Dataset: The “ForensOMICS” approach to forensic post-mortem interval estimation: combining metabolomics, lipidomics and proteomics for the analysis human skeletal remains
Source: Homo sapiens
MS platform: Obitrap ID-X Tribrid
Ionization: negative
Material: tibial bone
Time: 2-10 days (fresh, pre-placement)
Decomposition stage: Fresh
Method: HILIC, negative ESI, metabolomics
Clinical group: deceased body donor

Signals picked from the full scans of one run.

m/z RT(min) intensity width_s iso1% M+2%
842.642 9.14 8.7e4 4 - -
1107.722 9.14 8.3e4 13 - -
687.430 9.14 4.8e4 21 - -
726.474 9.14 4.6e4 17 - -
957.726 9.15 2.2e5 27 - -
1011.759 9.15 2.1e5 24 - -
665.534 9.15 1.5e5 6 44 -
901.672 9.15 1.2e5 10 68 -
836.659 9.15 1.1e5 5 - -
759.613 9.15 7.8e4 7 65 -
927.613 9.15 7.7e4 4 - -
1065.725 9.15 7.6e4 6 - -
682.526 9.15 5.6e4 6 - -
1056.741 9.15 3.8e4 6 - -
709.542 9.16 2.0e5 4 40 -
1041.756 9.16 1.7e5 22 - -
959.713 9.16 1.6e5 12 - -
839.650 9.16 1.3e5 5 32 -
1037.730 9.16 1.2e5 5 43 -
1123.910 9.16 6.9e4 6 75 -
1048.764 9.16 6.8e4 6 - -
828.619 9.16 5.0e4 3 - -
675.388 9.16 4.4e4 3 - -
758.464 9.16 4.3e4 7 - -
905.663 9.16 4.0e4 11 - -
692.618 9.16 3.8e4 4 - -
899.693 9.16 3.8e4 5 - -
922.600 9.16 3.8e4 5 - -
1060.731 9.17 1.2e5 18 - -
868.657 9.17 1.2e5 6 - -
726.623 9.17 1.1e5 5 46 -
928.690 9.17 8.7e4 14 - -
1063.753 9.17 8.5e4 18 - -
775.485 9.17 6.9e4 65 36 -
626.571 9.17 3.6e4 4 - -
1019.779 9.18 1.6e5 6 - -
844.639 9.18 9.5e4 6 81 38
1130.732 9.18 5.5e4 8 - -
890.675 9.18 4.1e4 14 - -
922.657 9.19 1.1e5 5 66 -
917.706 9.19 6.3e4 16 - -
1127.714 9.19 4.7e4 22 - -
696.613 9.20 9.9e4 6 50 -
1044.734 9.20 7.7e4 17 - -
1022.739 9.20 7.5e4 13 - -
596.560 9.20 5.9e4 5 46 -
749.628 9.20 5.6e4 6 56 -
1097.704 9.20 4.7e4 34 - -
1036.731 9.21 2.0e5 18 - -
1024.758 9.21 1.4e5 22 - -
962.732 9.21 8.8e4 8 - -
1057.711 9.21 7.8e4 13 54 -
1103.711 9.21 5.9e4 18 65 -
798.510 9.21 3.8e4 9 - -
1004.722 9.22 1.8e5 6 - -
894.673 9.22 1.4e5 7 - -
536.197 9.22 4.7e4 22 - -
896.641 9.23 1.5e5 6 52 -
919.759 9.23 4.6e4 4 - -
818.624 9.24 7.9e4 4 54 55
1077.777 9.24 4.4e4 18 - -
840.564 9.25 8.5e4 37 - -
1064.760 9.25 5.7e4 11 - -
1129.728 9.25 5.0e4 20 - -
1033.709 9.26 1.4e5 10 73 -
927.686 9.26 1.2e5 13 - -
1066.727 9.26 4.8e4 9 - -
916.700 9.26 3.8e4 7 - -
1081.708 9.27 1.0e5 16 - -
1091.740 9.27 5.8e4 6 72 -
977.642 9.27 5.7e4 9 - -
1101.697 9.27 5.5e4 7 - -
899.705 9.27 5.4e4 8 - -
821.612 9.28 4.0e4 12 - -
706.558 9.29 1.5e5 5 48 -
1113.736 9.29 1.2e5 13 60 28
1050.791 9.29 7.1e4 15 82 -
1108.724 9.29 6.3e4 7 - -
677.582 9.29 5.8e4 5 - -
977.880 9.29 5.5e4 3 61 -
1089.725 9.29 3.7e4 4 - -
1059.728 9.29 1.8e5 19 - -
640.623 9.29 5.0e4 5 - -
592.564 9.29 4.4e4 5 - -
752.548 9.30 9.5e4 5 - -
700.607 9.30 3.9e4 6 - -
1043.732 9.31 1.8e5 15 - -
729.613 9.31 7.4e4 6 46 -
600.374 9.31 6.4e4 17 - -
836.656 9.31 6.2e4 6 - -
804.579 9.32 1.1e5 6 54 -
1042.760 9.32 9.4e4 36 - -
1036.771 9.32 7.9e4 7 - -
631.543 9.32 6.6e4 5 - -
1071.765 9.32 5.0e4 14 - -
1022.726 9.32 4.1e4 6 - -
674.607 9.33 9.0e4 6 54 -
898.702 9.33 9.0e4 27 - -
670.597 9.33 5.5e4 5 55 -
791.639 9.33 4.0e4 6 - -
1075.802 9.33 3.9e4 5 - -
953.706 9.34 1.1e5 6 72 -
1049.787 9.34 1.0e5 13 - -
895.580 9.34 4.9e4 7 - -
644.595 9.34 4.8e4 6 - -
982.648 9.34 4.1e4 6 - -
656.559 9.35 1.6e5 10 37 -
732.574 9.35 1.4e5 6 - -
900.692 9.35 6.7e4 9 60 -
975.628 9.35 6.6e4 5 78 -
1051.753 9.35 4.5e4 9 - -
841.631 9.35 4.3e4 11 - -
733.580 9.36 1.2e5 13 - -
837.651 9.36 6.0e4 6 - -
778.562 9.36 5.8e4 5 70 -
835.646 9.36 5.5e4 5 - -
779.638 9.36 4.5e4 5 - -
883.599 9.36 4.2e4 11 - -
981.644 9.37 9.3e4 5 - -
785.649 9.37 8.3e4 6 55 -
926.706 9.38 9.2e4 6 - -
1075.760 9.38 4.9e4 14 - -
1034.713 9.39 7.5e4 4 - -
852.662 9.40 8.5e4 9 - -
937.733 9.40 5.7e4 17 - -
839.617 9.40 3.9e4 14 - -
1041.711 9.41 5.1e4 10 63 -
1047.728 9.41 4.0e4 3 - -
1020.774 9.44 1.7e5 13 - -
830.670 9.44 4.3e4 5 - -
867.646 9.46 1.2e5 14 61 39
881.705 9.46 9.1e4 18 57 -
963.749 9.46 6.4e4 10 - -
1067.732 9.47 7.2e4 14 84 -
1046.792 9.47 5.3e4 17 - -
1006.796 9.49 1.8e5 7 - -
1012.769 9.49 1.2e5 17 - -
819.669 9.49 1.0e5 5 51 -
1037.785 9.49 8.0e4 10 59 -
520.908 9.49 5.6e4 16 - -
576.861 9.49 5.6e4 15 - -
964.755 9.49 5.3e4 10 - -
913.691 9.49 4.9e4 5 - -
455.248 9.49 4.7e4 21 - -
504.863 9.49 3.6e4 15 - -
894.666 9.50 1.2e5 14 - -
681.506 9.50 5.1e4 44 - -
741.642 9.51 5.2e4 6 - -
1086.726 9.52 1.9e5 4 63 -
1043.773 9.52 1.3e5 49 75 -
939.748 9.52 1.1e5 11 - -
700.599 9.52 1.1e5 5 67 36
874.695 9.52 1.0e5 5 61 -
740.638 9.52 6.7e4 6 - -
727.619 9.52 4.8e4 4 - -
749.628 9.52 5.8e4 5 50 -
910.656 9.54 7.4e4 5 - -
693.620 9.54 7.1e4 8 - -
940.752 9.54 6.4e4 5 - -
720.568 9.54 3.9e4 17 - -
637.587 9.55 2.0e5 4 44 -
1022.789 9.55 1.3e5 25 - -
1028.779 9.55 1.2e5 49 - -
983.756 9.55 1.1e5 12 - -
1013.772 9.55 6.0e4 14 - -
832.642 9.55 4.9e4 4 - -
938.737 9.55 3.7e4 20 - -
668.573 9.56 2.3e5 4 - -
684.612 9.56 1.8e5 5 49 17
759.522 9.56 1.0e5 48 - -
693.537 9.56 9.2e4 48 - -
695.592 9.56 8.6e4 5 57 -
1063.759 9.56 8.4e4 17 - -
708.612 9.56 7.8e4 4 - -
582.878 9.56 7.3e4 15 - -
1045.789 9.56 6.6e4 23 - -
896.672 9.56 4.6e4 4 - -
792.577 9.56 3.8e4 3 - -
670.574 9.57 9.3e4 10 35 -
847.685 9.57 7.4e4 5 55 -
980.732 9.57 5.0e4 12 - -
746.590 9.58 5.6e4 5 76 -
1064.762 9.59 6.3e4 15 - -
720.557 9.59 5.6e4 5 70 -
1085.743 9.59 4.6e4 13 - -
1059.770 9.59 3.8e4 9 - -
885.704 9.60 2.0e5 7 56 16
636.591 9.60 4.7e4 6 - -
669.577 9.61 1.3e5 10 - -
642.558 9.62 2.0e5 5 40 34
1021.785 9.62 1.9e5 28 - -
682.596 9.62 8.8e4 5 49 -
984.747 9.62 7.7e4 16 - -
714.623 9.62 5.6e4 4 47 -
985.749 9.63 1.1e5 15 - -
704.618 9.63 8.4e4 9 53 -
1004.779 9.65 2.0e5 44 - -
1017.800 9.65 1.7e5 10 77 -
1063.649 9.65 9.4e4 6 86 26
876.676 9.65 6.7e4 6 - -
720.571 9.65 5.7e4 5 - -
511.174 9.65 5.4e4 11 - -
527.288 9.65 4.7e4 30 - -
970.756 9.66 2.2e5 19 32 -
799.664 9.66 2.1e5 5 51 16
1057.632 9.66 1.3e5 6 53 21
917.647 9.66 1.2e5 5 55 -
713.413 9.66 7.9e4 61 - -
973.665 9.66 7.4e4 6 71 -
839.659 9.66 7.3e4 5 53 -
841.564 9.66 6.2e4 26 - -
865.674 9.66 5.2e4 9 65 -
866.854 9.66 4.2e4 4 - -
852.611 9.66 4.1e4 4 - -
1079.829 9.66 4.0e4 14 - -
1044.695 9.66 3.8e4 6 - -
1041.653 9.66 3.8e4 3 - -
872.680 9.67 1.1e5 4 49 -
1073.781 9.67 5.1e4 24 74 -
1125.618 9.67 5.0e4 5 - -
1047.765 9.68 1.9e5 14 53 -
819.669 9.68 1.2e5 6 66 -
1051.795 9.68 6.7e4 23 - -
985.634 9.68 5.1e4 5 74 64
1019.771 9.68 2.3e5 17 - -
997.779 9.68 1.5e5 16 29 -
1077.821 9.68 6.1e4 17 77 -
891.689 9.69 5.6e4 13 69 -
853.671 9.70 4.9e4 18 - -
771.637 9.70 4.4e4 5 - -
1075.798 9.72 5.0e4 11 48 -
918.709 9.74 8.4e4 10 - -
1030.794 9.74 6.3e4 24 - -
1052.799 9.74 5.1e4 10 - -
1033.745 9.74 4.3e4 6 - -
728.639 9.75 4.8e4 6 58 -
711.558 9.75 3.9e4 4 - -
648.591 9.75 3.6e4 5 60 -
514.891 9.76 1.3e5 17 - -
899.713 9.76 7.1e4 10 53 -
926.733 9.77 2.1e5 18 - -
917.706 9.77 1.2e5 11 - -
504.863 9.77 4.0e4 14 - -
1007.800 9.78 6.3e4 8 - -
754.654 9.80 1.3e5 5 47 -
582.878 9.80 7.0e4 16 - -
724.644 9.80 5.3e4 6 41 -
945.737 9.80 4.9e4 20 - -
1053.800 9.80 4.8e4 32 - -
644.849 9.80 4.3e4 15 - -
744.626 9.80 4.0e4 3 - -
1074.786 9.80 3.8e4 9 - -
846.656 9.83 1.4e5 4 75 49
882.709 9.83 4.6e4 16 - -
924.672 9.84 1.9e5 5 49 -
874.707 9.84 1.3e5 11 - -
927.737 9.84 8.6e4 12 - -
1077.776 9.84 7.7e4 16 - -
624.592 9.84 5.9e4 6 - -
654.602 9.84 5.5e4 4 - -
992.657 9.84 4.7e4 5 - -
690.602 9.84 4.5e4 5 - -
758.595 9.85 6.8e4 5 - -
698.812 9.85 5.1e4 5 - -
714.415 9.85 4.4e4 7 - -
705.595 9.85 4.2e4 2 64 -
871.661 9.85 3.9e4 11 - -
646.609 9.86 2.1e5 4 32 -
879.693 9.86 2.0e5 12 81 -
807.592 9.86 1.4e5 4 - -
697.796 9.86 1.2e5 4 - -
687.496 9.86 1.1e5 4 - -
786.626 9.86 1.1e5 5 47 -
1029.790 9.86 9.5e4 17 - -
869.662 9.86 8.8e4 15 - -
698.628 9.86 8.7e4 4 47 -
940.794 9.86 5.6e4 3 81 -
688.488 9.86 5.2e4 4 - -
750.576 9.86 5.1e4 5 - -
726.538 9.86 4.5e4 4 66 -
804.602 9.86 4.2e4 5 - -
736.643 9.86 4.1e4 4 - -
691.605 9.86 3.7e4 4 - -
731.628 9.87 2.1e5 5 47 11
822.575 9.87 1.3e5 4 38 -
828.592 9.87 8.8e4 4 35 -
759.611 9.87 6.6e4 15 - -
930.614 9.87 5.6e4 35 - -
693.563 9.87 5.5e4 3 - -
728.536 9.87 5.1e4 5 55 -
981.736 9.88 1.8e5 25 70 -
979.722 9.88 4.0e4 8 - -
928.723 9.90 2.2e5 12 - -
705.612 9.90 1.3e5 5 51 -
728.638 9.90 8.7e4 6 - -
870.666 9.90 5.4e4 14 - -
661.765 9.90 5.0e4 4 - -
671.492 9.90 4.7e4 4 - -
640.578 9.90 4.3e4 5 67 -
954.738 9.91 1.8e5 11 - -
718.633 9.91 1.8e5 7 42 -
796.558 9.91 7.9e4 5 - -
696.612 9.91 7.4e4 4 42 -
802.584 9.91 7.0e4 29 - -
1078.779 9.91 6.8e4 11 30 -
1103.791 9.91 6.6e4 14 - -
732.580 9.91 4.4e4 5 - -
929.721 9.93 1.6e5 6 - -
620.595 9.93 1.1e5 5 61 -
883.719 9.93 5.2e4 8 49 -
914.779 9.93 4.9e4 4 - -
875.709 9.93 4.5e4 13 - -
832.667 9.93 4.2e4 4 - -
1104.794 9.95 4.5e4 12 - -
931.613 9.97 4.6e4 16 62 -
1062.816 9.99 1.2e5 12 75 39
967.778 10.02 1.3e5 10 82 -
644.380 10.02 4.6e4 19 - -
1023.804 10.03 6.9e4 15 - -
1031.806 10.03 4.4e4 15 - -
1007.755 10.03 4.3e4 18 - -
1087.799 10.03 4.1e4 11 - -
717.566 10.04 4.1e4 38 - -
768.670 10.05 3.9e4 5 61 -
998.790 10.05 3.6e4 12 - -
684.604 10.06 4.2e4 6 - -
693.538 10.07 7.9e4 14 - -
1024.807 10.07 4.4e4 11 - -
719.566 10.08 7.3e4 64 - -
823.540 10.08 7.2e4 14 - -
997.787 10.08 6.5e4 14 - -
996.774 10.08 4.5e4 18 - -
893.706 10.08 5.2e4 14 56 -
1079.833 10.09 4.3e4 15 64 -
738.660 10.10 7.9e4 5 58 -
658.589 10.11 5.0e4 5 55 27
696.604 10.13 4.8e4 11 - -
981.790 10.15 1.3e5 15 55 -
1007.808 10.16 8.7e4 14 61 -
941.739 10.16 7.9e4 9 67 -
915.726 10.16 5.8e4 13 70 -
909.689 10.17 4.4e4 8 77 69
710.628 10.18 1.9e5 5 50 -
700.599 10.18 4.7e4 5 53 -
742.654 10.18 4.2e4 6 42 -
748.604 10.19 2.2e5 5 47 14
719.629 10.19 5.5e4 5 44 -
436.875 10.19 5.2e4 16 - -
774.625 10.19 3.7e4 5 55 -
887.719 10.20 1.2e5 6 71 23
794.595 10.20 1.1e5 5 - -
946.739 10.21 1.9e5 11 - -
803.597 10.21 6.0e4 7 55 -
881.705 10.23 1.8e5 10 65 21
576.862 10.23 8.1e4 16 - -
927.745 10.23 7.3e4 9 71 -
582.878 10.23 7.3e4 13 - -
994.758 10.23 6.5e4 8 94 -
871.677 10.24 6.6e4 9 43 -
756.462 10.25 1.5e5 55 41 -
452.921 10.25 1.2e5 18 - -
1063.834 10.25 6.2e4 16 - -
1013.798 10.25 5.4e4 42 60 -
374.905 10.25 5.0e4 13 - -
971.753 10.25 4.9e4 11 74 -
644.849 10.25 3.9e4 14 - -
943.735 10.26 4.1e4 8 - -
504.863 10.26 3.9e4 14 - -
993.754 10.27 9.7e4 9 - -
964.785 10.29 2.1e5 18 34 11
911.750 10.31 6.0e4 13 54 -
676.622 10.32 3.8e4 5 - -
782.685 10.33 5.6e4 5 57 -
767.576 10.34 4.7e4 42 - -
1065.836 10.34 3.7e4 6 - -
406.269 10.35 1.9e5 49 - -
985.700 10.35 4.0e4 10 66 -
1039.824 10.36 7.2e4 14 - -
752.675 10.36 3.8e4 5 47 -
1037.819 10.37 2.2e5 15 - -
682.633 10.37 2.0e5 5 45 -
833.652 10.37 1.9e5 50 - -
766.577 10.37 1.8e5 67 - -
955.649 10.37 1.6e5 94 - -
359.261 10.37 6.6e4 23 - -
446.261 10.37 4.9e4 42 - -
824.543 10.37 4.7e4 55 - -
1192.924 10.37 4.2e4 16 83 -
704.654 10.37 4.0e4 7 53 -
1027.739 10.40 8.1e4 4 66 -
1038.823 10.41 1.6e5 15 - -
652.623 10.41 1.6e5 4 37 -
939.774 10.41 8.4e4 5 36 -
726.660 10.41 6.6e4 5 61 -
717.566 10.41 5.6e4 8 - -
1064.835 10.42 5.7e4 16 - -
1012.800 10.42 4.8e4 13 - -
1191.922 10.42 3.7e4 17 - -
755.460 10.43 1.9e5 78 - -
954.650 10.44 2.1e5 20 - -
